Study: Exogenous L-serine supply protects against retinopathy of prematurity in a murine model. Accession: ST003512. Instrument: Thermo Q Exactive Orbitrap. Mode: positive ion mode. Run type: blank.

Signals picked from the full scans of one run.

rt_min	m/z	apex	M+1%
3.74	177.1016	1.1e4	-
3.74	207.0037	1.1e4	-
3.74	341.0920	9.0e3	-
3.74	150.1120	6.6e3	-
3.76	129.1020	2.3e4	-
3.76	169.0966	1.2e4	-
3.76	182.1169	6.3e3	-
3.76	220.9900	5.9e3	-
3.78	137.0246	7.7e3	-
3.78	121.0106	7.4e3	-
3.78	172.1689	6.7e3	-
3.78	236.9091	6.3e3	-
3.78	132.0653	6.0e3	-
3.81	198.0518	4.3e4	-
3.81	186.1119	6.4e3	-
3.81	93.0451	6.3e3	-
3.83	144.9497	4.0e4	-
3.83	120.0556	2.6e4	-
3.83	146.9471	1.8e4	-
3.85	204.0430	7.6e3	-
3.85	152.1276	7.4e3	-
3.87	230.0490	1.0e4	-
3.89	532.4377	1.3e4	-
3.89	385.1769	8.0e3	-
3.89	751.5637	7.4e3	-
3.89	114.1139	7.0e3	-
3.92	116.0635	1.9e4	-
3.92	313.2725	9.5e3	-
3.92	152.1065	9.2e3	-
3.92	401.1511	7.6e3	-
3.92	447.3948	7.6e3	-
3.92	387.1355	7.1e3	-
3.94	144.9506	3.7e4	-
3.94	299.0990	1.9e4	-
3.94	146.9481	1.7e4	-
3.94	151.0974	7.0e3	-
3.94	166.1068	6.1e3	-
3.96	241.1035	1.1e4	-
3.96	182.1380	8.9e3	-
3.96	515.4112	8.8e3	-
